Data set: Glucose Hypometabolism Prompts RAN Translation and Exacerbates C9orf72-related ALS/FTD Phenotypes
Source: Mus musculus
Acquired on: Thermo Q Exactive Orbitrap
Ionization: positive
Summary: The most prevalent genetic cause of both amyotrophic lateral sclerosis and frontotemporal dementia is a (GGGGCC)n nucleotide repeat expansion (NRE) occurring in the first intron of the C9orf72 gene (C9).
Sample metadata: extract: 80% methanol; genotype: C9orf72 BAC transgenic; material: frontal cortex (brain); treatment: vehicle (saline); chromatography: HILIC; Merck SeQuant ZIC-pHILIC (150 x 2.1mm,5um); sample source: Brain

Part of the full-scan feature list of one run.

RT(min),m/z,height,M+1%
2.26,476.304,6.8e5,23
2.30,83.060,6.1e6,-
2.30,432.278,1.2e6,20
2.32,388.252,1.6e6,20
2.32,193.143,1.6e6,10
2.32,210.169,6.1e5,11
2.36,81.044,1.7e6,-
2.39,344.226,2.1e6,16
2.45,300.200,2.0e6,13
2.45,283.174,4.8e5,13
2.54,163.132,2.8e6,-
2.56,256.174,1.7e6,11
2.56,239.148,1.6e6,10
2.58,192.159,5.4e5,9
2.69,195.122,5.0e6,8
2.69,114.091,2.1e6,7
2.69,212.148,1.1e6,9
2.69,124.075,8.5e5,8
2.69,217.104,4.8e5,8
2.71,163.132,2.7e6,-
2.78,138.091,1.1e6,8
2.78,292.262,1.1e6,-
2.83,163.132,2.7e6,-
2.83,228.137,6.7e5,16
2.83,189.073,5.3e5,-
2.87,244.262,3.2e6,15
2.87,244.190,1.4e6,13
2.87,226.179,6.5e5,15
2.89,533.323,1.4e7,30
2.89,151.096,4.4e6,7
2.89,168.122,2.0e6,7
2.89,264.231,2.0e6,18
2.89,516.297,1.8e6,27
2.89,480.276,1.4e6,28
2.89,498.286,9.2e5,29
2.89,538.279,5.6e5,31
2.89,323.108,4.3e5,-
2.93,247.165,2.0e6,12
2.93,124.086,7.6e5,7
3.03,83.060,4.8e6,-
3.06,250.215,6.0e5,17
3.06,298.095,5.0e5,12
3.14,83.060,3.8e6,-
3.16,163.132,2.8e6,-
3.21,118.086,6.4e5,-
3.33,130.159,1.3e6,-
3.41,153.065,9.4e5,-
3.45,123.055,1.6e8,7
3.45,163.132,3.1e6,-
3.45,124.052,1.3e6,6
3.48,83.060,4.1e6,-
3.50,123.060,5.0e5,14
3.52,164.081,8.1e5,-
3.52,296.098,4.9e5,-
3.60,153.065,2.0e6,8
3.67,83.060,3.8e6,-
3.67,144.982,6.0e5,-
3.71,96.044,1.1e6,6
3.87,222.184,9.8e5,15
3.89,83.060,3.6e6,-
3.96,250.092,4.9e5,12
4.19,208.169,1.4e6,13
4.39,83.060,3.6e6,-
4.39,246.169,1.0e6,12
4.46,81.045,1.6e6,-
4.50,150.054,6.1e5,9
4.53,168.065,2.0e6,9
4.55,81.045,1.7e6,-
4.57,83.060,3.8e6,-
4.59,81.045,1.7e6,-
4.62,130.159,7.3e6,9
4.66,171.149,9.2e5,-
4.71,118.122,7.7e5,7
4.75,247.166,1.4e6,-
4.75,238.179,4.1e5,15
4.86,257.098,4.1e6,11
4.86,252.143,3.3e6,11
4.86,235.117,2.6e6,12
4.86,217.106,2.3e6,10
4.86,173.080,7.2e5,8
4.95,118.086,6.5e5,-
5.06,150.112,2.4e6,6
5.08,232.153,3.5e6,12
5.10,83.060,5.4e6,-
5.14,118.086,8.4e5,-
5.14,95.060,6.7e5,-
5.16,312.109,4.7e5,14
5.18,268.115,1.6e6,11
5.18,114.091,1.1e6,-
5.18,171.112,8.1e5,-
5.18,543.184,6.8e5,33
5.20,114.066,1.2e6,-
5.20,234.076,5.7e5,-
5.22,269.100,3.3e6,-
5.22,479.190,2.4e6,21
5.24,268.103,3.3e8,11
5.24,290.084,4.9e5,-
5.26,309.129,5.9e5,-
5.28,180.138,4.0e6,12
5.28,268.118,2.3e6,10
5.30,114.091,1.2e6,-
5.30,294.099,4.9e5,16
5.34,236.163,2.0e6,13
5.36,172.132,5.0e5,12
5.40,114.091,9.7e5,-
5.42,177.088,5.3e5,10
5.42,229.154,4.4e5,15
5.44,136.061,4.0e7,6
5.46,137.058,7.6e5,8
5.46,95.060,6.8e5,-
5.46,113.071,6.6e5,-
5.48,118.086,8.9e5,-
5.61,114.061,5.6e5,4
5.63,114.062,5.3e5,4
5.65,124.086,5.7e5,-
5.67,114.066,8.0e7,0
5.67,227.124,2.0e7,9
5.67,115.069,3.8e6,2
5.67,136.048,1.4e6,5
5.67,115.063,9.1e5,5
5.67,228.121,4.5e5,-
5.70,146.117,1.8e7,7
5.70,172.119,1.6e6,6
5.70,130.086,7.1e5,6
5.74,114.062,5.4e5,-
5.76,123.055,1.5e6,-
5.83,158.117,1.1e6,-
5.83,118.086,8.8e5,-
5.83,95.060,6.1e5,-
5.85,218.138,6.7e6,11
5.85,102.127,1.3e6,6
5.91,118.086,9.8e5,-
5.91,288.106,8.4e5,13
5.93,83.060,3.9e6,-
5.93,158.117,1.8e6,8
5.96,241.154,4.3e6,13
5.96,143.081,5.5e5,6
5.98,234.076,6.5e5,8
6.02,171.112,9.8e5,-
6.02,104.070,6.9e5,5
6.04,229.154,1.9e6,11
6.06,83.060,4.0e6,-
6.09,138.042,4.4e5,-
6.13,139.049,1.0e6,7
6.15,114.091,1.1e6,-
6.19,83.060,4.5e6,-
6.19,195.098,1.7e6,-
6.19,178.072,1.6e6,7
6.19,273.083,1.4e6,10
6.19,130.159,1.4e6,-
6.19,138.042,1.1e6,6
6.19,118.086,1.0e6,-
6.19,166.122,6.6e5,12
6.21,137.045,7.7e7,6
6.21,159.027,1.6e7,6
6.21,200.053,4.8e6,8
6.21,175.001,4.7e6,5
6.21,271.073,1.5e6,13
6.21,311.039,4.4e5,12
6.23,295.065,8.1e6,10
6.23,116.107,6.0e5,-
6.23,181.009,5.9e5,7
6.34,124.087,4.8e5,-
6.36,178.122,2.0e6,12
6.36,102.066,5.7e5,4
6.45,182.080,8.9e5,11
6.49,144.101,2.0e6,8
6.51,136.061,7.4e5,-
6.54,132.101,3.6e6,-
6.56,262.164,3.1e6,13
6.58,104.070,4.9e5,-
6.60,166.086,1.8e7,10
6.60,268.103,8.2e5,11
6.62,120.080,3.8e6,9
6.62,76.075,8.3e5,4
6.62,207.112,5.0e5,12
6.64,196.133,3.5e6,12
6.64,95.060,5.1e5,-
6.67,118.122,2.1e6,7
6.69,205.120,4.6e5,-
6.71,83.060,4.8e6,-
6.73,114.066,1.2e6,-
6.73,118.086,7.9e5,-
6.73,86.096,7.6e5,-
6.75,114.091,1.0e6,-
6.77,204.122,2.2e8,10
6.81,133.105,1.4e6,8
6.81,205.120,6.2e5,-
6.83,132.101,2.6e7,0
6.83,136.075,2.2e6,9
6.83,86.096,1.3e6,7
6.83,173.128,8.2e5,14
6.83,104.070,4.7e5,-
6.85,152.106,1.5e6,10
6.85,136.061,6.9e5,-
6.88,119.089,1.4e6,-
6.88,133.105,1.3e6,9
6.88,114.066,1.2e6,-
6.96,235.164,4.6e5,-
6.98,118.086,1.0e8,5
